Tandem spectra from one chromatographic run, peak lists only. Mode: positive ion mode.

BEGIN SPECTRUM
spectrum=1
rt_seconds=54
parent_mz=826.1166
# m/z,intensity
146.0599,0.044
188.0702,0.473
189.0742,0.068
205.0972,0.156
622.0273,1.000
623.0299,0.191
END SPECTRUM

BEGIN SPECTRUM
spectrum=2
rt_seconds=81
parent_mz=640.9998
# m/z,intensity
113.0297,0.205
294.2204,0.224
354.0655,0.193
386.1921,0.207
408.1265,0.198
436.1129,0.185
437.6545,0.183
440.2471,0.302
602.0222,1.000
639.2092,0.259
END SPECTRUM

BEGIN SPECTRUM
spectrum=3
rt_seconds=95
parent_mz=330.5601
# m/z,intensity
144.0453,0.109
162.0550,1.000
163.0578,0.126
202.0177,0.152
206.0112,0.089
220.0271,0.165
238.0375,0.143
246.0057,0.174
264.0167,0.219
282.0275,0.293
END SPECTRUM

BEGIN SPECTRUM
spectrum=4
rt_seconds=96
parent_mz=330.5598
# m/z,intensity
144.0441,0.127
162.0546,1.000
163.0573,0.142
202.0169,0.111
220.0271,0.098
236.0234,0.089
238.0383,0.117
246.0060,0.170
264.0173,0.229
282.0283,0.226
END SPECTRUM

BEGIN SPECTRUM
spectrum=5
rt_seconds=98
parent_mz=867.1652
# m/z,intensity
264.0165,0.041
282.0283,0.055
453.0589,1.000
454.0609,0.188
455.0614,0.051
471.0691,0.233
472.0727,0.070
END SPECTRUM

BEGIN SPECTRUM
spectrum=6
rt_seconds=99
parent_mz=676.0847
# m/z,intensity
162.0549,0.094
379.0346,0.102
381.0505,0.128
397.0468,0.163
399.0619,0.191
423.0271,0.343
425.0385,0.185
451.0223,0.114
469.0297,1.000
470.0350,0.220
END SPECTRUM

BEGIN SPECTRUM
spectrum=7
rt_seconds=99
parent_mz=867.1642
# m/z,intensity
264.0185,0.061
282.0275,0.069
453.0587,1.000
454.0622,0.236
455.0624,0.046
471.0686,0.265
472.0711,0.060
END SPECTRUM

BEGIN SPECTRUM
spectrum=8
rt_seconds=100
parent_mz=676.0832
# m/z,intensity
162.0535,0.100
395.0273,0.122
397.0484,0.235
399.0639,0.286
423.0241,0.394
424.0291,0.123
425.0391,0.233
451.0252,0.124
469.0318,1.000
470.0342,0.236
END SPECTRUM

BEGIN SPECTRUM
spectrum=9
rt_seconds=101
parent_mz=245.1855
# m/z,intensity
116.0486,0.192
144.0436,0.281
162.0548,1.000
184.0067,0.136
192.0317,0.123
199.9991,0.131
202.0174,0.214
206.0121,0.173
220.0276,0.199
238.0394,0.123
END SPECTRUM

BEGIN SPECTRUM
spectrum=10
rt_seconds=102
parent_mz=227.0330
# m/z,intensity
116.0477,0.270
134.0607,0.182
144.0450,0.527
162.0544,1.000
163.0599,0.173
172.0053,0.190
202.0179,0.243
206.0123,0.342
208.0259,0.180
224.0179,0.204
END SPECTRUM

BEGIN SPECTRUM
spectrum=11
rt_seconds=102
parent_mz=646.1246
# m/z,intensity
162.0536,0.662
230.0423,1.000
231.0481,0.480
393.0638,0.279
411.0727,0.774
437.0793,0.692
438.0898,0.343
439.0703,0.980
440.0707,0.605
644.0078,0.309
END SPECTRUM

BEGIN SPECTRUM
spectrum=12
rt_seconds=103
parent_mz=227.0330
# m/z,intensity
116.0486,0.316
117.0316,0.200
134.0592,0.207
135.0590,0.245
144.0450,0.477
162.0550,1.000
184.0088,0.305
192.0341,0.280
200.0001,0.327
202.0240,0.225
END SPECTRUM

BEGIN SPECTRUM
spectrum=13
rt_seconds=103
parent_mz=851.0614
# m/z,intensity
190.0460,0.047
208.0634,0.032
230.0425,1.000
231.0453,0.138
231.1673,0.036
437.0791,0.134
438.0838,0.051
439.0681,0.139
457.0805,0.032
644.0095,0.132
END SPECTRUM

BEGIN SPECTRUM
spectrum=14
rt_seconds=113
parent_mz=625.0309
# m/z,intensity
331.9535,0.031
393.9701,0.033
455.9845,0.033
475.9911,0.041
477.9867,0.057
540.0052,0.123
541.0062,0.049
558.0150,0.046
622.0278,1.000
623.0301,0.338
END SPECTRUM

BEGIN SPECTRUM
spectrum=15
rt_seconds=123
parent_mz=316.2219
# m/z,intensity
111.0547,0.095
132.0433,0.281
150.0546,0.145
151.0602,0.133
231.0751,0.446
233.1389,0.187
259.1188,0.480
277.1282,1.000
284.1161,0.247
302.1237,0.297
END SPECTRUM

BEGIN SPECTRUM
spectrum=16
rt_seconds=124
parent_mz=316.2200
# m/z,intensity
132.0446,0.173
150.0524,0.176
151.0590,0.178
173.1271,0.132
230.0911,0.153
231.0761,0.457
259.1184,0.507
277.1286,1.000
284.1133,0.234
302.1242,0.341
END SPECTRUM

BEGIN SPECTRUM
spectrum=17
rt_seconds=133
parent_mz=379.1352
# m/z,intensity
204.0887,0.104
216.0882,1.000
217.0906,0.176
230.1043,0.188
234.1216,0.156
240.0865,0.356
241.0891,0.106
246.0983,0.168
286.0930,0.331
287.0981,0.196
END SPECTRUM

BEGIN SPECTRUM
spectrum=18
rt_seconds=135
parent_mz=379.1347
# m/z,intensity
205.0924,0.147
216.0883,1.000
217.0907,0.210
230.1018,0.364
234.1237,0.145
240.0868,0.296
242.1049,0.260
246.0975,0.412
258.1003,0.154
286.0917,0.825
END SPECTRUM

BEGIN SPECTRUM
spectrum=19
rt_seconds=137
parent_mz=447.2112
# m/z,intensity
117.0338,0.124
136.0770,0.226
145.0275,0.520
175.0383,0.135
177.0533,1.000
178.0566,0.118
181.0768,0.146
183.1157,0.110
323.0838,0.104
445.2812,0.110
END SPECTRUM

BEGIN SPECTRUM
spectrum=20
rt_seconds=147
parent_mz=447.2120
# m/z,intensity
145.0284,0.478
146.0584,0.143
161.0574,0.153
173.1316,0.169
175.0406,0.156
177.0552,1.000
178.0576,0.204
214.0509,0.144
230.0136,0.240
311.0905,0.159
END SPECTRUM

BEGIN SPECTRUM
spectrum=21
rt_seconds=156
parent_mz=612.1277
# m/z,intensity
230.0122,0.290
231.0133,0.067
248.0227,0.580
249.0255,0.069
266.0331,0.702
267.0375,0.124
284.0435,0.106
421.0692,1.000
422.0711,0.250
439.0789,0.266
END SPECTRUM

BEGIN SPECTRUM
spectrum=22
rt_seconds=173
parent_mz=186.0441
# m/z,intensity
78.0410,0.142
91.0530,0.157
93.0677,0.215
94.0778,0.158
103.0542,0.517
107.0494,0.694
121.0649,1.000
151.0081,0.162
175.0062,0.148
177.0238,0.173
END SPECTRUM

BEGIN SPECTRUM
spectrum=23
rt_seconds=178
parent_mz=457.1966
# m/z,intensity
113.0699,1.000
225.0919,0.608
245.0438,0.354
248.1087,0.372
267.1019,0.315
291.0663,0.333
323.0913,0.315
324.1621,0.651
364.1534,0.370
441.2131,0.395
END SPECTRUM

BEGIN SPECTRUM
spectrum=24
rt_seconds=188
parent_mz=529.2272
# m/z,intensity
129.1015,0.408
131.1271,0.290
184.0724,0.275
231.0652,0.549
275.0511,0.348
277.1327,0.286
295.0940,0.298
321.0775,0.609
353.0985,1.000
529.2243,0.706
END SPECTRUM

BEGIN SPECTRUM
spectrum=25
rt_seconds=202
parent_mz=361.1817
# m/z,intensity
110.0703,0.083
116.0674,0.075
123.0796,0.074
137.0605,0.248
150.0621,0.088
231.1156,0.106
289.1613,1.000
290.1674,0.127
319.1581,0.079
361.1809,0.528
END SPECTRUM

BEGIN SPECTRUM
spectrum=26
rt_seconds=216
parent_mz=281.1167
# m/z,intensity
103.0546,0.243
105.0668,0.068
106.0729,0.085
107.0478,0.058
120.0800,1.000
121.0838,0.234
131.0844,0.053
145.0652,0.063
219.1140,0.054
220.0783,0.062
END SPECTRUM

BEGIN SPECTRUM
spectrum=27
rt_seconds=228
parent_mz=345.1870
# m/z,intensity
273.1670,1.000
274.1702,0.102
275.1724,0.038
345.1870,0.601
END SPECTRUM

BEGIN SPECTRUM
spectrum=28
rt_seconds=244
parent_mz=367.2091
# m/z,intensity
91.0550,0.179
105.0684,0.210
135.0796,0.199
144.0783,0.185
157.0988,0.187
187.1429,0.203
261.1206,0.233
277.0975,0.256
313.0789,0.211
367.2056,1.000
END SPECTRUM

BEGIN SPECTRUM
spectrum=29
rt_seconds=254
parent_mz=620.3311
# m/z,intensity
206.1178,0.230
277.1909,0.127
393.9694,0.249
413.9768,0.157
415.9717,0.121
455.9861,0.205
475.9918,0.224
477.9880,0.430
540.0056,1.000
558.0149,0.274
END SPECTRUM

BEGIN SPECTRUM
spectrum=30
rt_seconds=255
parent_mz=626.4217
# m/z,intensity
216.1347,0.110
227.1741,0.158
466.2313,0.107
467.2349,0.134
541.0055,0.150
608.4092,0.091
622.0300,0.088
623.0302,1.000
624.0332,0.409
626.4186,0.283
END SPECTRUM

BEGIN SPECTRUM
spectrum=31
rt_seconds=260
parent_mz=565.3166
# m/z,intensity
100.0758,0.265
116.0704,0.156
251.1237,0.140
259.1088,0.166
259.1643,0.296
311.1710,0.179
493.2983,0.571
494.2964,0.245
563.3577,0.354
565.3181,1.000
END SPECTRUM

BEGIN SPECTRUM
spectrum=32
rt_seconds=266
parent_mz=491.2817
# m/z,intensity
95.0843,0.053
120.0787,0.041
121.0983,0.040
351.1865,0.076
361.2194,0.042
389.2466,0.050
407.2510,0.051
419.2605,0.918
420.2643,0.175
491.2808,1.000
END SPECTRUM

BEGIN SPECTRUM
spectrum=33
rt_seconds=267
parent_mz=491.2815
# m/z,intensity
107.0862,0.042
147.1160,0.050
186.1350,0.042
255.1678,0.057
274.1467,0.046
351.1832,0.054
419.2602,0.760
420.2626,0.240
421.2669,0.073
491.2803,1.000
END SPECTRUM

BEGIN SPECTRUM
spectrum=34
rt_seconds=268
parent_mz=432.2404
# m/z,intensity
105.0685,0.057
147.1127,0.086
188.0329,0.084
213.1218,0.076
228.0474,1.000
229.0556,0.932
230.0616,0.103
304.1220,0.072
389.0889,0.067
432.2445,0.061
END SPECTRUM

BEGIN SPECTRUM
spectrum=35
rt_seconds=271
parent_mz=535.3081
# m/z,intensity
130.0641,0.044
137.0584,0.055
149.0929,0.046
255.1094,0.104
452.3305,0.045
463.2861,0.518
464.2909,0.167
465.2883,0.043
533.3749,0.043
535.3074,1.000
END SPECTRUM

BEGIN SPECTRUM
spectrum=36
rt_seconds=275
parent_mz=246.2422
# m/z,intensity
88.0732,0.171
91.0524,0.148
102.0932,0.147
125.0955,0.116
134.0624,0.119
181.0554,0.142
184.0719,0.151
202.2155,0.187
228.2322,0.300
246.2407,1.000
END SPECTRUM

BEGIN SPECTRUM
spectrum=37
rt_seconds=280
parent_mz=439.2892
# m/z,intensity
103.0741,0.288
119.0886,0.189
131.0696,1.000
137.0601,0.819
177.0535,0.204
225.1640,0.158
247.1222,0.152
250.1459,0.137
308.0663,0.466
351.0836,0.244
END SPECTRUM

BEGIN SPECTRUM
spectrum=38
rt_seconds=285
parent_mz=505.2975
# m/z,intensity
121.0997,0.058
149.0966,0.047
171.1182,0.053
221.1537,0.046
355.2637,0.078
371.2642,0.050
433.2767,0.682
434.2790,0.130
471.3510,0.048
505.2960,1.000
END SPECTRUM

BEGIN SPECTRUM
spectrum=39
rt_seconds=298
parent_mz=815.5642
# m/z,intensity
335.2353,0.172
337.2528,0.187
353.2466,0.740
354.2505,0.188
355.2612,1.000
356.2640,0.254
371.2566,0.594
373.2720,0.646
374.2743,0.225
389.2658,0.354
END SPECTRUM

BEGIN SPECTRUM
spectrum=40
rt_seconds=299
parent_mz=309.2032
# m/z,intensity
107.0823,0.116
112.9939,0.151
121.0224,0.128
149.0908,0.155
151.1107,0.179
157.0984,0.158
161.1305,0.179
176.1247,0.112
218.1215,0.113
309.2015,1.000
END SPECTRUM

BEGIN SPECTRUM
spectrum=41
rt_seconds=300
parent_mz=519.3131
# m/z,intensity
447.2924,0.699
448.2951,0.189
449.2965,0.031
519.3127,1.000
END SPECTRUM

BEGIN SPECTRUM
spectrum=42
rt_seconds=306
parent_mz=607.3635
# m/z,intensity
148.0746,0.040
150.0896,0.071
271.1443,0.046
273.1227,0.047
288.1128,0.046
289.1531,0.079
293.1888,0.047
535.3433,0.325
536.3492,0.046
607.3626,1.000
END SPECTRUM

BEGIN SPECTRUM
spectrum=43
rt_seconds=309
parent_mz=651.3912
# m/z,intensity
139.0732,0.071
177.0551,0.092
261.1428,0.074
335.2155,0.086
337.2338,0.387
338.2347,0.240
487.2729,0.115
579.3707,0.293
580.3738,0.112
651.3905,1.000
END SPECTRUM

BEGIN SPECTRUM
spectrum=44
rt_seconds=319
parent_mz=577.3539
# m/z,intensity
116.0693,0.023
120.0797,0.027
176.1067,0.032
263.1368,0.021
289.1917,0.083
317.1826,0.031
505.3329,0.493
506.3369,0.140
507.3388,0.024
577.3541,1.000
END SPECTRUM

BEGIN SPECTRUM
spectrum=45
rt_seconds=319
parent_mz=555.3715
# m/z,intensity
103.0745,0.213
117.0909,0.089
120.0803,0.125
131.0697,1.000
132.0718,0.123
161.1315,0.101
277.0896,0.111
453.2935,0.086
455.3098,0.406
456.3129,0.196
END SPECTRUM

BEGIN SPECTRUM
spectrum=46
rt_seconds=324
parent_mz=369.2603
# m/z,intensity
121.1006,0.128
146.1067,0.173
177.1298,0.134
187.1466,0.197
227.1417,0.156
334.3118,0.159
353.2484,0.154
355.2598,0.150
367.2450,0.213
369.2594,1.000
END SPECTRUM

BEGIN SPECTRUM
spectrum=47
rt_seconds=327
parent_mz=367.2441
# m/z,intensity
105.0738,0.265
110.1018,0.155
147.1153,0.183
161.1342,0.157
210.0898,0.157
231.1302,0.157
334.3065,0.182
335.3112,0.139
365.2265,0.229
367.2444,1.000
END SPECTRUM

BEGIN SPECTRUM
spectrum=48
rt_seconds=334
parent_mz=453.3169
# m/z,intensity
119.0865,0.141
149.0956,0.134
151.0732,0.089
159.1150,0.097
189.1611,0.091
411.2589,0.113
413.2633,0.122
445.2166,0.099
447.2396,0.096
453.3150,1.000
END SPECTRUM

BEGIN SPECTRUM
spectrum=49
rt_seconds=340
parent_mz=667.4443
# m/z,intensity
335.1870,0.086
336.1941,0.048
337.2324,0.203
351.2130,0.106
353.1982,1.000
354.2032,0.190
355.2089,0.052
369.1910,0.051
371.2096,0.521
372.2119,0.135
END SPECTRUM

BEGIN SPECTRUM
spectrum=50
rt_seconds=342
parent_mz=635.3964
# m/z,intensity
149.1355,0.012
325.2309,0.013
333.2070,0.011
337.2333,0.019
355.2569,0.015
505.3349,0.015
563.3755,0.352
564.3788,0.114
565.3822,0.046
635.3962,1.000
END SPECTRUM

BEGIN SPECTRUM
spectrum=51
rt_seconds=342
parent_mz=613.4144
# m/z,intensity
103.0768,0.230
131.0702,1.000
162.0571,0.227
259.1361,0.145
309.2548,0.199
355.2615,0.276
373.2725,0.325
413.2646,0.311
445.1982,0.207
611.3051,0.231
END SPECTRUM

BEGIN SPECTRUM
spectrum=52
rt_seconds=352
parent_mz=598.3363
# m/z,intensity
146.0597,0.618
162.0548,1.000
163.0575,0.143
190.0494,0.722
191.0539,0.067
208.0599,0.949
209.0631,0.110
245.1539,0.062
355.2618,0.686
356.2651,0.169
END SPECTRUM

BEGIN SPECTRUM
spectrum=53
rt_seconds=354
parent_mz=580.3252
# m/z,intensity
146.0602,1.000
147.0624,0.076
162.0544,0.300
174.0548,0.542
175.0568,0.097
190.0493,0.135
192.0649,0.494
208.0617,0.117
355.2596,0.236
356.2650,0.117
END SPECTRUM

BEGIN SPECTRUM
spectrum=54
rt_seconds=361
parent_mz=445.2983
# m/z,intensity
105.0677,0.108
109.0996,0.116
119.0834,0.092
137.0931,0.115
153.0980,0.139
174.1279,0.163
188.1445,0.111
191.1049,0.149
287.2121,0.107
445.2997,1.000
END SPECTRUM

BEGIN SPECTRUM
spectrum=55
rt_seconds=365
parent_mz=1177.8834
# m/z,intensity
339.2663,0.066
357.2784,1.000
358.2811,0.266
373.2711,0.045
375.2878,0.188
376.2917,0.043
767.5762,0.030
785.5892,0.102
786.5905,0.041
END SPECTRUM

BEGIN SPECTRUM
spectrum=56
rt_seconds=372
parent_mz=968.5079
# m/z,intensity
192.0653,0.200
355.2600,0.143
521.2793,0.087
543.3492,0.092
549.2677,0.102
604.3182,0.116
872.4533,0.078
924.4813,0.211
925.4895,0.078
968.5079,1.000
END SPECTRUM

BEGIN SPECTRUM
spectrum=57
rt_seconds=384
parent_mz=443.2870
# m/z,intensity
123.1169,0.192
151.0779,0.147
159.1174,0.195
163.0747,0.154
173.1382,0.174
191.1092,0.146
203.1790,0.145
235.1043,0.256
425.2733,0.267
443.2861,1.000
END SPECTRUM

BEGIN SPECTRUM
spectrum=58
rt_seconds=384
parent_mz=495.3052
# m/z,intensity
130.0645,0.313
131.0707,0.340
184.0738,0.210
188.1428,0.865
189.1478,0.287
205.0793,0.221
222.1267,1.000
223.1317,0.189
335.2111,0.594
495.3045,0.795
END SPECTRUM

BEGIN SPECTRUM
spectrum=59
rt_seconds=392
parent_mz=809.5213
# m/z,intensity
131.0700,0.015
132.0718,0.017
351.2496,0.032
369.2784,0.017
405.1965,0.019
405.2989,0.016
483.3132,0.029
737.5016,0.071
738.5039,0.027
809.5211,1.000
END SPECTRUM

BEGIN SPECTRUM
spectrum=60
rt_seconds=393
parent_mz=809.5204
# m/z,intensity
338.2701,0.027
404.2846,0.027
405.3009,0.026
407.1813,0.029
408.2917,0.028
427.2814,0.051
434.2059,0.026
737.4995,0.078
738.5061,0.028
809.5216,1.000
END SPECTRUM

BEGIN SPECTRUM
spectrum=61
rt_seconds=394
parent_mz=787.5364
# m/z,intensity
131.0702,1.000
132.0732,0.244
177.1631,0.200
275.2024,0.200
379.2477,0.196
380.2452,0.294
381.2939,0.188
427.2807,0.322
493.3310,0.226
616.4421,0.230
END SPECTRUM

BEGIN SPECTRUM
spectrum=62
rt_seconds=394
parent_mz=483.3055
# m/z,intensity
123.0428,0.124
133.0836,0.111
219.0945,0.155
308.2923,0.155
333.2448,0.167
397.2735,0.230
398.2772,0.116
427.2849,0.141
481.3266,1.000
483.3061,0.521
END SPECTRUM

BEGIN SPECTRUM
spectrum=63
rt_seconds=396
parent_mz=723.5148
# m/z,intensity
301.2150,0.077
302.2174,0.032
315.1935,0.039
319.2233,0.402
320.2262,0.112
425.2672,0.048
427.2809,1.000
428.2840,0.269
429.2880,0.064
635.9108,0.043
END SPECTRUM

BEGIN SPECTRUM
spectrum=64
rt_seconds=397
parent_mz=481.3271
# m/z,intensity
119.0882,0.064
149.0938,0.073
165.0922,0.090
261.1495,0.063
307.2823,0.065
309.2969,0.110
332.1334,0.070
397.2678,0.135
442.2962,0.063
481.3281,1.000
END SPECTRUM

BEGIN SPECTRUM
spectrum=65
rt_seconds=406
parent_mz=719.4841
# m/z,intensity
317.2084,0.632
318.2110,0.110
425.2656,1.000
426.2689,0.203
427.2799,0.237
428.2836,0.032
END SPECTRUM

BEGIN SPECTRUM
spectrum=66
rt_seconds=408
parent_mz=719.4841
# m/z,intensity
317.2081,0.633
318.2104,0.128
425.2653,1.000
426.2675,0.268
427.2807,0.461
428.2840,0.112
END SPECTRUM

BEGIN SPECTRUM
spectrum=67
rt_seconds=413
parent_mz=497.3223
# m/z,intensity
93.0683,0.068
99.0453,0.057
316.2245,0.058
319.2159,0.063
331.2320,0.059
355.2117,0.062
428.2162,0.057
495.3010,0.147
495.3565,0.064
497.3212,1.000
END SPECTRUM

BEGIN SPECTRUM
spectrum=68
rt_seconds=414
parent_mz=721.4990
# m/z,intensity
317.2084,1.000
318.2120,0.213
319.2197,0.051
321.2409,0.044
355.2580,0.045
425.2641,0.453
426.2688,0.170
427.2810,0.701
428.2862,0.155
429.2896,0.057
END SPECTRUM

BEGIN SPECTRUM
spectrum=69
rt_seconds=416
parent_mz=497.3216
# m/z,intensity
85.1030,0.082
124.1235,0.068
142.1141,0.070
161.1323,0.083
199.2079,0.085
241.1233,0.085
428.2777,0.087
446.3105,0.070
495.3079,0.151
497.3239,1.000
END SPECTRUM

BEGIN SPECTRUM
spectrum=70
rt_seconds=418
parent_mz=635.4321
# m/z,intensity
109.1017,0.058
184.0233,0.038
215.1371,0.042
228.0768,0.043
309.7112,0.037
337.2047,0.044
371.3213,0.043
433.7752,0.039
435.2286,0.053
635.4319,1.000
END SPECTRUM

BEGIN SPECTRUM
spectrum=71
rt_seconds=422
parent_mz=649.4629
# m/z,intensity
147.1114,0.047
335.2190,0.108
336.2173,0.038
337.2351,0.091
351.1577,0.048
352.2782,0.054
369.1737,0.043
647.4167,0.078
647.4931,0.042
649.4615,1.000
END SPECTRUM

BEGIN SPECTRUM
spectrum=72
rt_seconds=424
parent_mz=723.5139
# m/z,intensity
317.2073,0.087
318.2107,0.039
319.2238,0.329
320.2256,0.075
425.2660,0.049
427.2809,1.000
428.2834,0.331
429.2923,0.116
END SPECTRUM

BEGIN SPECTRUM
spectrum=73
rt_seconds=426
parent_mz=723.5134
# m/z,intensity
89.0580,0.075
147.0830,0.058
279.2286,0.063
291.2349,0.057
317.2076,0.134
319.2242,0.847
321.2366,0.061
427.2808,1.000
428.2825,0.177
429.2966,0.194
END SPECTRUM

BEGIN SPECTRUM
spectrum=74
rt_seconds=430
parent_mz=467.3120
# m/z,intensity
85.0921,0.036
149.0981,0.072
231.0955,0.039
317.2441,0.110
318.2514,0.043
371.2957,0.066
429.2964,0.041
464.3054,0.062
465.3008,0.045
467.3119,1.000
END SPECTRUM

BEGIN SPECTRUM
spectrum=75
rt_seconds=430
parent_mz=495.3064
# m/z,intensity
70.9580,0.196
98.9832,0.228
137.0645,0.154
155.0122,0.299
193.1548,0.160
241.1883,0.160
327.1762,0.192
339.2209,0.210
413.2639,0.158
495.3052,1.000
END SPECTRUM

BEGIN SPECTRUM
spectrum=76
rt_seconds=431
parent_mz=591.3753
# m/z,intensity
103.0736,0.149
149.0965,0.214
225.0908,0.141
291.2316,0.171
293.2122,0.211
323.2561,0.138
555.3580,0.282
555.8602,0.332
556.4625,0.211
591.3721,1.000
END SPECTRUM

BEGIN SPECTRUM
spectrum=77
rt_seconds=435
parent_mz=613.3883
# m/z,intensity
87.0490,0.107
131.0686,0.103
317.2025,0.145
319.2244,0.109
346.2749,0.137
347.2666,0.113
357.2290,0.121
584.3737,0.171
584.8812,0.110
613.3831,1.000
END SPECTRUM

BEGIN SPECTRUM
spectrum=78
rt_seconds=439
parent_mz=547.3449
# m/z,intensity
87.0490,0.106
103.0389,0.169
115.0809,0.095
188.1073,0.098
229.0422,0.094
234.2219,0.094
251.1314,0.096
345.2357,0.118
545.3657,0.185
547.3460,1.000
END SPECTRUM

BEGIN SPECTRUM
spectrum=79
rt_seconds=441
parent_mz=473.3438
# m/z,intensity
95.0862,0.082
144.1095,0.047
165.0897,0.058
175.1089,0.051
210.0716,0.045
226.1450,0.044
247.0994,0.045
309.1869,0.044
340.2180,0.056
473.3425,1.000
END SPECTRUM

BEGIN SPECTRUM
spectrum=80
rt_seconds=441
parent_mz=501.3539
# m/z,intensity
79.0631,0.060
95.0910,0.056
99.0809,0.064
113.0969,0.054
125.0534,0.054
125.0942,0.056
498.3846,0.077
499.3195,0.127
499.3810,0.104
501.3544,1.000
END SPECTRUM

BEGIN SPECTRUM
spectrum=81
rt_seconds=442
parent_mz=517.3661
# m/z,intensity
152.1097,0.182
166.0883,0.169
197.1120,0.141
327.2642,0.155
331.1694,0.238
337.1996,0.149
343.2330,0.211
506.2964,0.167
515.3677,0.143
517.3656,1.000
END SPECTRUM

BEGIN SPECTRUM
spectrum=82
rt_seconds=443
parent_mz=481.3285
# m/z,intensity
103.0398,0.042
164.9833,0.039
165.0917,0.044
166.0960,0.050
184.9469,0.046
315.2313,0.056
343.2190,0.071
463.3174,0.048
479.3197,0.049
481.3281,1.000
END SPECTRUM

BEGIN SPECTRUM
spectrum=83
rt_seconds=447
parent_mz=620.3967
# m/z,intensity
321.2383,0.209
393.9692,0.275
415.9719,0.173
455.9853,0.194
475.9918,0.224
477.9890,0.422
540.0054,1.000
541.0066,0.147
558.0156,0.390
620.3908,0.269
END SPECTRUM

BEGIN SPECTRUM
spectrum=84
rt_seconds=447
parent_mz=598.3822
# m/z,intensity
103.0390,0.067
117.0912,0.070
175.1330,0.080
297.2392,0.054
301.1401,0.163
303.1428,0.070
321.2401,0.149
364.0523,0.064
569.3741,0.115
598.3761,1.000
END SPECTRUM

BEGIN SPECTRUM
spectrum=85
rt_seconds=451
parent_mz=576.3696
# m/z,intensity
77.0398,0.048
86.8765,0.044
108.0846,0.057
117.0910,0.061
301.1419,0.054
350.1792,0.047
491.2766,0.072
492.2818,0.048
547.3702,0.111
576.3619,1.000
END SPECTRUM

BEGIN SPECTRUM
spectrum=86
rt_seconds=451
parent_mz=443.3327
# m/z,intensity
121.1013,0.068
149.0962,0.087
150.1000,0.066
151.0729,0.108
161.0940,0.083
165.1213,0.059
177.1606,0.078
200.8726,0.061
201.1270,0.071
443.3326,1.000
END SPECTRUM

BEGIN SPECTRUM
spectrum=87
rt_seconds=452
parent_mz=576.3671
# m/z,intensity
80.0579,0.057
92.0222,0.066
115.0745,0.084
117.0890,0.080
175.1312,0.061
301.1405,0.068
355.2645,0.061
547.3614,0.111
549.3248,0.085
576.3634,1.000
END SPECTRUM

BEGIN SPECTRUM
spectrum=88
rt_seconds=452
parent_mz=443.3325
# m/z,intensity
79.0543,0.090
91.0560,0.086
159.1166,0.128
161.1322,0.112
175.1467,0.101
191.1048,0.119
215.1860,0.091
217.1595,0.108
425.3623,0.096
443.3324,1.000
END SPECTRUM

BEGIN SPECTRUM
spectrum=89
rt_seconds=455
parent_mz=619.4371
# m/z,intensity
331.9533,0.154
351.9578,0.118
393.9713,0.215
415.9696,0.126
455.9876,0.187
475.9913,0.266
477.9895,0.374
540.0056,1.000
558.0157,0.260
619.4369,0.138
END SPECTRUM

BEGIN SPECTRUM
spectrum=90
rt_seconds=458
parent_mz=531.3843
# m/z,intensity
87.0452,0.080
95.0852,0.082
99.0790,0.081
117.0909,0.082
146.0875,0.092
191.1377,0.125
230.0873,0.090
309.7115,0.086
496.3362,0.107
531.3847,1.000
END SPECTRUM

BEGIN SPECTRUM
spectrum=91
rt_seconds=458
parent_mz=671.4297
# m/z,intensity
117.0906,0.083
196.1344,0.141
210.1476,0.110
214.1437,0.099
233.1741,0.097
314.1949,0.094
328.2071,0.089
427.2806,0.082
635.4173,0.071
671.4249,1.000
END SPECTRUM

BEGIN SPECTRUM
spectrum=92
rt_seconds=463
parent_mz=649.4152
# m/z,intensity
87.0434,0.076
117.0895,0.062
175.1286,0.058
313.1883,0.061
335.1913,0.107
348.2869,0.082
620.9064,0.068
621.4102,0.085
647.4367,0.125
649.4107,1.000
END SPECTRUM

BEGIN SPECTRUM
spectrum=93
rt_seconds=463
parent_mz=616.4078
# m/z,intensity
103.0395,0.640
175.1324,0.617
331.2135,0.508
361.1829,0.693
419.2289,1.000
477.2662,0.511
535.3117,0.504
540.0013,0.583
558.0308,0.432
593.3436,0.985
END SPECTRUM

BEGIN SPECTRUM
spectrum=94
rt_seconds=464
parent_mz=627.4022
# m/z,intensity
103.0411,0.058
157.1246,0.054
175.1317,0.056
331.2201,0.103
349.2277,0.059
419.2209,0.054
598.4041,0.067
624.0309,0.204
625.0343,0.084
627.3986,1.000
END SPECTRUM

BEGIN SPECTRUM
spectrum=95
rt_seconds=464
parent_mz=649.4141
# m/z,intensity
117.0946,0.151
131.0702,0.130
133.0870,0.106
321.2405,0.226
348.2836,0.140
367.2798,0.107
461.2765,0.128
472.3840,0.123
620.4032,0.126
649.4113,1.000
END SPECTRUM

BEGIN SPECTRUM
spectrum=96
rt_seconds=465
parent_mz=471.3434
# m/z,intensity
105.0698,0.133
161.1323,0.114
173.1345,0.112
188.1455,0.110
189.1640,0.098
265.1853,0.099
295.1656,0.103
341.2756,0.111
435.3228,0.098
471.3422,1.000
END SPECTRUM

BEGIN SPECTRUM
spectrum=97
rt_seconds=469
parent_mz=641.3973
# m/z,intensity
103.0384,0.194
131.0704,0.329
375.1952,0.278
605.3869,0.396
605.8995,0.444
606.3860,0.245
607.3796,0.312
612.3906,0.243
615.3536,0.296
641.3987,1.000
END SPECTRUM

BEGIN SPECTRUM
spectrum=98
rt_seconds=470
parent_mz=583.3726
# m/z,intensity
109.0989,0.135
117.0914,0.146
135.1151,0.107
174.0494,0.108
301.1415,0.101
302.1508,0.122
348.1917,0.100
467.3160,0.142
558.0156,0.217
583.3726,1.000
END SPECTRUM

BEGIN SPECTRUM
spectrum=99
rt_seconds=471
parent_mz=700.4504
# m/z,intensity
99.0771,0.047
103.0392,0.060
108.0866,0.105
115.0752,0.048
117.0904,0.120
327.2311,0.066
373.2288,0.053
671.4462,0.052
671.9387,0.066
700.4442,1.000
END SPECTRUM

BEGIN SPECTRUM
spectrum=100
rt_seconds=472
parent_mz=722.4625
# m/z,intensity
103.0384,0.102
115.0731,0.065
175.1368,0.049
176.1408,0.055
233.1706,0.069
371.2403,0.059
373.2378,0.047
377.1761,0.046
693.4589,0.052
722.4587,1.000
END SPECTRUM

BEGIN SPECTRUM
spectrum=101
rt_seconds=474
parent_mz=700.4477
# m/z,intensity
117.0893,0.052
175.1341,0.052
233.1770,0.053
290.1723,0.052
327.2278,0.188
373.2343,0.168
374.2371,0.049
389.2495,0.074
671.4520,0.068
700.4456,1.000
END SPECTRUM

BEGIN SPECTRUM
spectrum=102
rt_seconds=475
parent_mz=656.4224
# m/z,intensity
101.0977,0.037
108.0853,0.036
117.0893,0.050
175.1321,0.049
233.1734,0.040
361.1779,0.034
478.2696,0.034
627.4221,0.069
627.9199,0.050
656.4189,1.000
END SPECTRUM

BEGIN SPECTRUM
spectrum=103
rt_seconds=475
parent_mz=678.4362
# m/z,intensity
101.0577,0.077
117.0915,0.058
305.2444,0.126
347.1650,0.065
349.2704,0.086
351.2503,1.000
352.2526,0.172
354.2614,0.055
649.4312,0.065
678.4331,0.969
END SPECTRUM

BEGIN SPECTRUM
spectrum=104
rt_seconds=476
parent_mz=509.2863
# m/z,intensity
161.9815,0.077
181.0867,0.078
235.1324,0.095
257.2675,0.072
258.0858,0.080
276.9831,0.076
285.0812,0.077
314.2411,0.074
465.3500,0.072
509.2841,1.000
END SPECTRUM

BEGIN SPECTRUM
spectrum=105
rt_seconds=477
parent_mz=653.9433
# m/z,intensity
99.0770,0.538
108.0867,0.538
117.0898,1.000
176.1381,0.652
186.1223,0.917
233.1734,0.893
351.2511,0.848
389.2437,0.588
594.3615,0.607
627.9224,0.747
END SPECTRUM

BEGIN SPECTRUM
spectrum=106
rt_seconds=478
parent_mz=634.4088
# m/z,intensity
117.0894,0.079
131.0680,0.051
175.1322,0.074
233.1703,0.071
301.1414,0.048
317.1514,0.050
351.2473,0.048
433.2440,0.052
605.9026,0.075
634.4066,1.000
END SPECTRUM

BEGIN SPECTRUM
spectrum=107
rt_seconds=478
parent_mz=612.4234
# m/z,intensity
87.0453,1.000
99.0790,0.812
108.0904,0.638
117.0912,0.797
175.1291,0.623
474.2608,0.638
552.3590,0.667
583.3998,0.978
591.2652,0.891
609.2572,0.645
END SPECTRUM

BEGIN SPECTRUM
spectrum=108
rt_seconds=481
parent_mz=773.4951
# m/z,intensity
108.0862,0.112
115.0762,0.115
117.0918,0.177
157.0977,0.089
375.2585,0.084
595.3209,0.080
711.4036,0.100
744.9932,0.094
769.4477,0.139
773.4938,1.000
END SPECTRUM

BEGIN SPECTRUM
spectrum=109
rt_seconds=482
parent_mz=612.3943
# m/z,intensity
117.0885,0.105
335.1644,0.098
389.2077,0.081
390.2117,0.076
505.3008,0.091
552.0259,0.083
583.3948,0.098
583.8905,0.094
597.7857,0.087
612.3932,1.000
END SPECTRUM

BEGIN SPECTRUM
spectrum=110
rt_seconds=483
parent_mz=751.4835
# m/z,intensity
99.0795,0.056
108.0841,0.115
117.0898,0.142
175.1332,0.123
319.1330,0.068
377.1779,0.066
609.3361,0.056
722.4601,0.095
722.9716,0.072
751.4789,1.000
END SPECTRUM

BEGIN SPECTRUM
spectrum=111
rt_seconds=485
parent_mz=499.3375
# m/z,intensity
106.0685,0.095
139.8199,0.060
179.1400,0.077
233.1277,0.070
271.1544,0.076
335.1971,0.072
481.3318,0.081
497.2856,0.076
497.3523,0.061
499.3385,1.000
END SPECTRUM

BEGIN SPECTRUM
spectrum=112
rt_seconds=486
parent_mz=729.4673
# m/z,intensity
103.0385,0.064
117.0908,0.087
157.1215,0.061
215.1430,0.065
391.1946,0.064
565.3083,0.077
623.3595,0.059
700.4604,0.074
700.9609,0.065
729.4643,1.000
END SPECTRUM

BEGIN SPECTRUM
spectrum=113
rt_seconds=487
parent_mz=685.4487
# m/z,intensity
87.0433,0.032
103.0390,0.038
117.0900,0.032
157.1022,0.025
163.0946,0.025
175.1314,0.028
210.1479,0.058
535.3138,0.026
656.9374,0.025
685.4418,1.000
END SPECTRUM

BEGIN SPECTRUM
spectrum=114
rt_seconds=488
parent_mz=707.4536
# m/z,intensity
103.0378,0.062
115.0729,0.062
117.0910,0.075
175.1288,0.076
389.2527,0.059
405.2127,0.078
678.4474,0.060
704.4474,0.153
705.4477,0.073
707.4525,1.000
END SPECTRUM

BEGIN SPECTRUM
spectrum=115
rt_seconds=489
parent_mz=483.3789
# m/z,intensity
130.0691,0.059
135.0841,0.074
187.0363,0.092
228.2335,0.073
432.2715,0.063
438.3045,0.064
453.3806,0.076
481.2500,0.060
481.3623,0.194
483.3787,1.000
END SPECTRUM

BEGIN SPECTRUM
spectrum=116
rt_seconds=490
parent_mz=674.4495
# m/z,intensity
103.0398,0.797
117.0905,0.861
172.0854,0.563
175.1347,0.741
361.1855,0.975
429.2763,0.601
477.2630,0.791
535.3056,1.000
670.9235,0.626
672.4432,0.614
END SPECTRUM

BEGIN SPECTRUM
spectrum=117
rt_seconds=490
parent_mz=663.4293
# m/z,intensity
108.0836,0.088
117.0913,0.103
325.2117,0.059
375.1952,0.073
433.2430,0.048
447.2850,0.052
634.9291,0.055
635.4287,0.055
661.4719,0.064
663.4277,1.000
END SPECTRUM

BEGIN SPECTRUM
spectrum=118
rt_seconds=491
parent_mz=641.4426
# m/z,intensity
79.0666,0.523
115.0728,0.852
117.0895,0.665
157.1190,0.658
337.1924,0.561
376.2373,0.561
517.3203,0.548
612.4172,0.606
612.9128,1.000
613.4155,0.574
END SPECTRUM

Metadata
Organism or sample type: Mus musculus
MS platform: maXis
Method: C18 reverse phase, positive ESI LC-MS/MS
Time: day after treatment: d8
Material: feces
Treatment: drinking water only (control)
Treatment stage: Post-treatment
Keywords: Metabolomics
Repository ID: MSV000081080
